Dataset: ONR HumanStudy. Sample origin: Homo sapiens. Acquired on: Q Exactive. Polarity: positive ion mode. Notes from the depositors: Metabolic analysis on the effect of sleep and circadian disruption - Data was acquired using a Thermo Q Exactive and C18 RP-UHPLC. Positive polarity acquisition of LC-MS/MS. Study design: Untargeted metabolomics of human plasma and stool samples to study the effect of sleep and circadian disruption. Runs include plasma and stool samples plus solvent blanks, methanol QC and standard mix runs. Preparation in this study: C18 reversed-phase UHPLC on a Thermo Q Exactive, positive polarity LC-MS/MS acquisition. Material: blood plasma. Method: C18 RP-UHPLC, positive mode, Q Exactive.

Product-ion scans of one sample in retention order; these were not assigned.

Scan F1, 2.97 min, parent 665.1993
strong (>30%): 333.0620
medium (5-30%): 355.1257 355.0450 334.0646 323.0993
weak (<5%): 356.1295 335.0601 333.1497 333.0246 333.0068 324.1028 279.1094

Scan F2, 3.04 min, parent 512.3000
strong (>30%): 512.2982
medium (5-30%): 430.2258 282.2810 255.1167 192.0188 121.1228 102.0921 86.0966
weak (<5%): 93.8787

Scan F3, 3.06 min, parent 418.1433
strong (>30%): 418.1412 374.1540 340.1644 331.1104 299.1379 287.1382
medium (5-30%): 401.1239 375.1616 357.1340 341.1751 332.1186 322.1592 313.1050 300.1406 298.1321 297.1235 285.1066 283.1215 271.1469 271.0931 270.1147 269.1321 239.1205 227.1207 210.0935 132.0129
weak (<5%): 324.1433 237.1065

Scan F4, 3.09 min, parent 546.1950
strong (>30%): 459.1367 441.1252 190.9532 172.9425
medium (5-30%): 477.1561 460.1492 442.1282 423.1192 379.1853 369.1105 361.1746 343.1631 226.9569 213.9690 195.9590 154.9339 89.0603
weak (<5%): 500.1668 443.1361 372.6696 297.3481 251.1813 213.8140 101.0338 73.0288 56.9654 56.0842

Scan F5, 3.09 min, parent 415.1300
strong (>30%): 415.1262 299.1380
medium (5-30%): 300.1416
weak (<5%): 393.8678 379.1534 375.8558 371.2322 301.1453 274.8130 225.1059 202.1088 193.1252 181.0880 123.1176 84.0813 81.0710 55.0548

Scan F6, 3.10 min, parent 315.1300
strong (>30%): 315.1332 297.1222 287.1380 269.1277 255.1123 227.1176
medium (5-30%): 298.1262 288.1413 270.1330 256.1176 253.1328 251.1221 228.1210 199.1226 152.0707 134.0616 102.0913
weak (<5%): 300.1149 283.1090 269.1011 241.1365 232.9318 218.0840 215.1208 188.0728 186.0935 172.0777 123.1181

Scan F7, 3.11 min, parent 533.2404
strong (>30%): 533.2392 305.1483 273.1221
medium (5-30%): 402.8875 306.1555 287.1426 274.1305 251.2141 188.0725 146.0618 144.0821

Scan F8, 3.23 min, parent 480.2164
strong (>30%): 480.2129 452.2168
medium (5-30%): 453.2292 399.1795 392.2026 299.1386 285.1258 267.1140 184.0760 162.0776 148.0292 143.0959 123.1179 108.8516 97.9865

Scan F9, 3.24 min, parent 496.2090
strong (>30%): 303.1328 285.1223 255.1121 243.1122
medium (5-30%): 304.1356 302.1218 301.1172 286.1259 267.0924 256.1205 244.1152 228.0929 226.0858 225.0783 194.0813 166.0861 152.0703
weak (<5%): 257.1318 255.0878 243.0899 196.0996 136.0774 124.0770

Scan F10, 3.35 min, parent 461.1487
strong (>30%): 415.1426
medium (5-30%): 416.1453 342.1147 341.1047 131.0032
weak (<5%): 417.1523 397.1364 323.0992 287.2013 269.1929 266.0807 225.0456 204.8695 202.1098 149.0135 112.9920 95.0867 81.0703

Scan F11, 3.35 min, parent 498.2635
strong (>30%): 354.2776 287.1997 269.1891 251.1792 141.0182
medium (5-30%): 498.2602 452.2450 372.2896 355.2887 305.2102 288.2036 270.1924 252.1859 231.1778 213.1634 211.1500 199.1501 123.1178 81.0699
weak (<5%): 285.1238 271.2072 241.1972 195.1190 159.1173 155.0873 145.1025 143.0954 142.9399

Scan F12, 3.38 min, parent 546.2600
strong (>30%): 197.0809
medium (5-30%): 371.1825 335.1897 198.0872
weak (<5%): 325.1810 237.1147

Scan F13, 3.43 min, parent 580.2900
strong (>30%): 580.2846
medium (5-30%): 471.1867
weak (<5%): 475.1822 144.7341 78.5788 75.2182

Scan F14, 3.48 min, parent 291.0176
strong (>30%): 268.0017 160.0603 133.0648 132.0655
medium (5-30%): 286.0117 269.0093 243.0573 228.0081 225.0458 224.0405 224.0160 223.9801 209.9970 194.0023 183.0110 134.0697 114.0560 55.9348
weak (<5%): 225.0218 178.9808 167.9887 105.0707 88.0400

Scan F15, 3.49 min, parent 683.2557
strong (>30%): 511.1982 461.1549 333.1436 317.1122 315.1012 271.1069 190.0862 188.0708 172.0753 162.0911 148.0757
medium (5-30%): 512.2106 443.1461 341.1208 316.1060 315.1370 299.1063 269.0955 233.0947 231.1161 230.1075 229.1001 215.0848 205.0972 199.0870 191.0847 187.0891 162.0567

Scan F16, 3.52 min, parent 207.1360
strong (>30%): 143.9968 84.9597
medium (5-30%): 207.1355 125.9863 120.9808 102.9701
weak (<5%): 203.9384 184.9697 162.0071 115.9654

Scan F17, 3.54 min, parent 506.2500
strong (>30%): 506.2497
medium (5-30%): 363.1599 202.1096 123.1180
weak (<5%): 484.8905 460.0813 439.1429 249.8575 125.1525 100.9693 84.0808 51.9570

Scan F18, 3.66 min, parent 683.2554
strong (>30%): 511.1976 461.1546 333.1436 317.1121 315.1014 190.0863 188.0706 172.0756
medium (5-30%): 529.2089 512.1998 443.1453 341.1196 334.1481 316.1057 315.1365 299.1018 271.1067 269.0960 233.0918 231.1125 229.0966 215.0815 205.0970 199.0866 187.0864 162.0933 148.0755 136.0760

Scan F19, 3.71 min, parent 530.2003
strong (>30%): 443.1409 425.1303 195.9588 190.9532 172.9427
medium (5-30%): 445.1424 444.1442 426.1334 407.1189 363.1841 345.1732 327.1626 213.9692 154.9321
weak (<5%): 484.1673 466.1571 461.1612 448.1448 408.1316 346.1760 328.1668 136.9236 56.9656

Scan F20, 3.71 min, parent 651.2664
strong (>30%): 427.1587 301.1179 299.1429 255.1125 190.0865
medium (5-30%): 651.2672 445.1623 429.1689 428.1597 333.1470 329.1540 317.1174 315.1357 303.1378 302.1248 300.1454 299.1050 289.1232 285.1266 284.1183 283.1121 271.1104 225.1035 225.0811 191.1192 174.0925 148.0772 142.9402

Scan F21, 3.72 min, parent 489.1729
strong (>30%): 443.1407 425.1302 172.9428
medium (5-30%): 444.1436 426.1404 407.1204 363.1834 345.1795 327.1682 213.9727 195.9614 190.9531 154.9333
weak (<5%): 466.1638 445.1491 427.1334 364.1909 346.1813 328.1676 253.1971 202.1096 123.1179 99.0810 81.0703 56.9655

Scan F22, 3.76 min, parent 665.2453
strong (>30%): 315.1380 315.1009 233.0915 188.0706
medium (5-30%): 529.2079 512.2090 511.1973 444.1553 443.1436 425.1347 341.1129 334.1174 333.1071 316.1414 316.1045 297.0901 291.0972 269.0952 241.1000 234.0983 232.0838 229.1004 215.0847 205.0973 187.0867 172.0755 162.0547 101.0232

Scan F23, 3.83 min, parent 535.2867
strong (>30%): 359.2553
medium (5-30%): 535.2885 361.2411 360.2590 199.0226 172.9440
weak (<5%): 449.1595 448.1631 445.1640 217.9644 213.9712 199.9539 195.9607 194.9480 190.9553 176.9370 174.9398 164.9217

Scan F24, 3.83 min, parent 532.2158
strong (>30%): 445.1565 213.9692 195.9587 190.9532 172.9426
medium (5-30%): 487.1849 486.1834 468.1825 446.1604 428.1582 427.1458 409.1435 365.2056 347.1886 218.9775 154.9320 136.9233 56.9656
weak (<5%): 447.1636 445.0992 390.2825 258.2333 215.9681 208.9670 192.9509 177.9496

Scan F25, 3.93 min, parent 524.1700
strong (>30%): 255.2106 148.9770 130.9663
medium (5-30%): 424.1082 362.1587 254.2033 228.9371 210.9259 184.0760 164.9223
weak (<5%): 415.7437 380.1706 358.1271 344.1470 326.1353 256.2159 193.9054 162.0778 147.1176 123.1177 107.9515 81.0704 76.9586 52.9515

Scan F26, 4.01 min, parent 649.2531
strong (>30%): 299.1378
medium (5-30%): 475.3474 427.1520 315.1001 301.1158 300.1405 299.1057 265.2753 264.2676 255.1124
weak (<5%): 513.2203 445.1670 326.1285 315.1348 284.1177 283.1101 282.2824 229.0994 227.1199 190.0884 188.0729 184.0751 86.0970 82.0658

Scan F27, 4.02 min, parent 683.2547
strong (>30%): 511.1972 333.1436 315.1014 172.0754
medium (5-30%): 547.2192 529.2092 512.2015 341.1188 317.1122 316.1003 315.1366 313.1176 299.1065 271.1067 233.0916 231.1125 229.0968 215.0815 205.0970 199.0868 191.0844 190.0866 188.0706 187.0865 164.0940 162.0933 162.0570 148.0760

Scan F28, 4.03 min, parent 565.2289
strong (>30%): 511.1977 359.1232 341.1122 313.1167 207.1129
medium (5-30%): 529.2189 512.2081 467.2156 360.1270 343.1343 342.1166 317.1172 314.1221 299.1061 295.1093 257.0954 231.1159 229.0974 215.0847 199.0864 190.0863 189.1049 187.0884 172.0753 164.0945 162.0916 148.0773 120.0820

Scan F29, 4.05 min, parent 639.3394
strong (>30%): 271.2045 253.1947
medium (5-30%): 448.2463 447.2448 427.2906 254.2021 173.1333
weak (<5%): 445.3031 428.2898 315.7007 299.1422 171.1173 147.1178 135.1174 109.1023 105.0701 99.0449 84.0813 81.0706 81.0470 57.9344

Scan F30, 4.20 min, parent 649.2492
strong (>30%): 473.3319 299.1380 264.2682
medium (5-30%): 594.3682 334.2499 316.1382 301.1227 300.1452 255.1152 219.1352 190.0868 122.8973 86.9865 85.0063 82.0661 73.0290 64.9864

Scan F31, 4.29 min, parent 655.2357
strong (>30%): 451.1473 405.1420 357.1055
medium (5-30%): 452.1497 450.1367 449.1320 433.1407 358.1096 351.1313 350.1264 349.1215 339.1001 322.1321 321.1195 311.1046 309.1239 305.1268 278.1414 277.1307 263.1185 239.0827 229.0980 212.0697
weak (<5%): 424.2284 352.2510 323.1393 307.1074 73.0290

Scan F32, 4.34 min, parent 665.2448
strong (>30%): 315.1377 315.1011 233.0916 188.0705
medium (5-30%): 587.2249 530.2112 529.2067 528.2004 512.2010 511.1970 467.2184 333.1071 316.1418 316.1049 291.1017 269.0910 257.0953 255.1160 241.1004 232.0873 229.0971 215.0846 205.0970 189.0765 187.0870 172.0753 162.0547 101.0242

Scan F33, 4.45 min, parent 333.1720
strong (>30%): 287.1155
medium (5-30%): 305.1302 288.1187 269.1097 261.1406 243.1301
weak (<5%): 310.1367 292.1257 291.1244 251.0978 123.1181 95.0861 81.0704 69.0706 67.0548

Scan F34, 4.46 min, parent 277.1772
strong (>30%): 213.9225
medium (5-30%): 277.1770 236.9382 231.9327 214.9234 204.0434 203.9384 201.9227 183.9123 169.9325 156.0115 149.0235 124.0884 55.9348
weak (<5%): 254.9528 219.9364 108.0449 81.0708

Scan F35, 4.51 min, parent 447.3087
strong (>30%): 133.0669
medium (5-30%): 429.3100 411.2896 393.2867 269.1893 177.1277 134.0702 97.0661 95.0866 81.0709
weak (<5%): 412.2978 394.2866 289.2198 270.1974 251.1842 159.1181 147.1185 123.1178 123.0815 121.1022 121.0661 109.1021 109.0664 107.0868

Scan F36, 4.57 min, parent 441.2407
strong (>30%): 396.2362 395.2325 159.0915
medium (5-30%): 423.2343 205.0999 195.1381 188.0707 187.0891 160.0951 151.1498 149.1339 132.0824 130.0667 109.1021
weak (<5%): 424.2353 200.0963 196.1433 189.0760 185.0717 170.0616 167.1447 149.0974 146.0610 125.0976 123.1174 95.0858 81.0705 57.0705

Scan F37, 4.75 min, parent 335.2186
strong (>30%): 335.2181
medium (5-30%): 317.2114 247.2050 202.1098 184.0753 123.1179 95.0861 81.0701 69.0704
weak (<5%): 317.2489 175.1506 141.8162 139.1441 119.0869 109.1019 83.0862 79.9381 68.9024 67.0550 61.0725

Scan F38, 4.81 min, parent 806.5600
strong (>30%): 184.0733
medium (5-30%): 146.9818 86.0964
weak (<5%): 623.5089 437.2015 185.0790 184.0504 124.9999 104.1079 60.0816

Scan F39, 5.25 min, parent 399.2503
strong (>30%): 299.1605 199.0730 184.0733 101.0960 83.0855 57.0703
medium (5-30%): 300.1645 264.2678 200.0767 143.0104 124.9998 98.9841 86.0963 85.0283 59.0495 55.0547
weak (<5%): 399.2501 265.2715 262.2569 243.1019 199.0476 185.0799 102.0992 95.0862 82.0658 81.0700 71.0857 58.0737

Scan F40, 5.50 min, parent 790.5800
strong (>30%): 184.0732
medium (5-30%): 186.0776 185.0768 146.9817 124.9998 86.0963
weak (<5%): 71.0857 60.0811 57.0703

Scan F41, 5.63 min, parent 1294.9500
strong (>30%): 184.0733 146.9817
medium (5-30%): 86.0964
weak (<5%): 597.4951 185.0793 184.0504 125.0001 104.1079 95.0853 81.0706 67.0550 57.0707

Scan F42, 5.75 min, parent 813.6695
strong (>30%): 184.0733
medium (5-30%): 185.0768 86.0964
weak (<5%): 186.0777 124.9998 60.0811

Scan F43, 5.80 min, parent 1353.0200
strong (>30%): 184.0734
medium (5-30%): 146.9818 86.0964
weak (<5%): 758.5672 185.0771 124.9999

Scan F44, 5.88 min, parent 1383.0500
strong (>30%): 184.0735 146.9819 86.0964
medium (5-30%): 185.0768
weak (<5%): 623.4988 184.0504 95.0863 81.0705 71.0865 67.0550 57.0704

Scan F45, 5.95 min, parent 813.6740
strong (>30%): 184.0735
medium (5-30%): 185.0770 124.9999 86.0964
weak (<5%): 186.0778 60.0812

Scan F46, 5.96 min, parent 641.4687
strong (>30%): 361.2322
medium (5-30%): 641.4734 362.2354 69.0701
weak (<5%): 361.1906 325.2155 299.2620 281.2517 263.2410 245.2281 161.1346 111.1180 109.1019 97.1021 95.0866 83.0864 81.0707 71.0860

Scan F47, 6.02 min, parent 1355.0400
strong (>30%): 184.0735 146.9818
medium (5-30%): 86.0964
weak (<5%): 780.5641 597.4985 185.0792

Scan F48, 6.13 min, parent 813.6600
strong (>30%): 184.0735
medium (5-30%): 185.0769 124.9999 86.0964
weak (<5%): 186.0778 60.0812

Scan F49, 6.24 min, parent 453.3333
strong (>30%): 187.0367
medium (5-30%): 453.3332 188.0404

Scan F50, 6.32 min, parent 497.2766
strong (>30%): 497.2797 184.0760 104.1079 87.0441
medium (5-30%): 441.2217 187.0389 81.9998
weak (<5%): 66.9438

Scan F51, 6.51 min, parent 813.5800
strong (>30%): 184.0734
medium (5-30%): 185.0769 86.0964
weak (<5%): 186.0777 146.9818 124.9998 60.0811
